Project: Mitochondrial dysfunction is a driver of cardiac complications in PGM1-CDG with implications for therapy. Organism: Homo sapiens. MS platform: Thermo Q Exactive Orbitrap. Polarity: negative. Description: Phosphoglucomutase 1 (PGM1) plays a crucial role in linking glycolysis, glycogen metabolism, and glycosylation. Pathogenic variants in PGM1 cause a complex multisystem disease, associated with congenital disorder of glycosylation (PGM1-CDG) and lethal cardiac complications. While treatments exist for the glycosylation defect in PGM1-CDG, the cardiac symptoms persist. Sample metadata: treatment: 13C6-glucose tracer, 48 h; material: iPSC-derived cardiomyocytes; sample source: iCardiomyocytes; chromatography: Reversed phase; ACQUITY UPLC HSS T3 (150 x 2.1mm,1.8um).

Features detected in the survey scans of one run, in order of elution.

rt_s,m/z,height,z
88,213.049,7.1e6,1
88,227.065,6.2e6,1
88,113.036,5.1e6,1
88,262.115,3.9e6,-
88,184.073,3.1e6,-
88,228.060,2.8e6,-
88,161.046,2.4e6,1
88,243.042,2.2e6,-
88,242.087,1.9e6,-
88,171.039,1.8e6,-
88,173.045,1.2e6,-
88,229.023,1.1e6,-
88,167.066,1.1e6,-
88,230.067,1.1e6,-
88,259.104,1.0e6,-
88,186.038,8.3e5,-
88,243.090,7.3e5,-
88,244.045,7.2e5,-
88,259.016,5.9e5,1
88,183.069,5.9e5,-
88,310.063,5.6e5,-
88,201.049,5.6e5,-
88,250.984,5.4e5,-
88,174.008,5.0e5,-
88,125.024,4.9e5,-
89,311.109,1.5e7,1
89,317.129,7.7e6,1
89,74.025,6.1e6,1
89,127.051,4.6e6,-
89,128.035,4.5e6,-
89,285.081,3.4e6,1
89,76.031,3.2e6,-
89,242.076,2.7e6,1
89,243.038,1.3e6,-
89,244.082,1.1e6,-
89,188.064,1.0e6,-
89,258.070,1.0e6,-
89,258.049,7.0e5,-
89,334.125,6.5e5,-
89,316.126,6.3e5,-
89,132.043,6.2e5,-
89,244.034,5.8e5,-
89,259.074,5.5e5,-
89,190.071,5.1e5,-
89,223.056,5.0e5,-
89,113.036,8.2e6,1
89,104.035,6.3e6,-
89,284.098,5.1e6,-
89,114.020,4.4e6,1
89,290.118,3.1e6,-
89,107.045,2.9e6,-
89,285.101,2.8e6,-
89,105.039,2.7e6,-
89,287.108,2.4e6,-
89,106.042,1.9e6,-
89,388.148,1.6e6,-
89,291.122,1.5e6,-
89,286.105,1.5e6,-
89,391.158,1.2e6,-
89,301.055,1.1e6,-
89,111.020,8.0e5,-
89,453.132,7.8e5,-
89,292.125,7.2e5,-
89,95.025,7.0e5,-
89,381.099,5.7e5,-
89,263.099,5.2e5,-
89,189.027,5.1e5,-
89,469.107,4.9e5,-
90,331.144,1.5e7,1
90,299.096,1.1e7,1
90,214.048,9.0e6,1
90,271.113,8.7e6,1
90,118.051,7.7e6,-
90,316.116,4.4e6,1
90,277.133,4.2e6,-
90,217.058,4.1e6,1
90,315.071,3.0e6,1
90,272.086,1.9e6,-
90,467.148,1.5e6,1
90,330.141,1.2e6,-
90,483.122,1.2e6,-
90,242.080,1.0e6,-
90,274.124,9.3e5,1
90,273.089,7.6e5,-
90,328.134,7.2e5,-
90,275.096,6.7e5,-
90,274.093,6.1e5,-
90,313.112,1.6e7,1
90,127.051,1.4e7,1
90,128.035,7.7e6,1
90,291.130,7.5e6,1
90,329.086,5.0e6,1
90,88.040,4.5e6,1
90,402.164,4.1e6,1
90,405.174,3.4e6,1
90,277.115,3.3e6,1
90,259.101,3.1e6,-
90,173.053,2.8e6,-
90,481.164,1.6e6,-
90,268.103,1.4e6,1
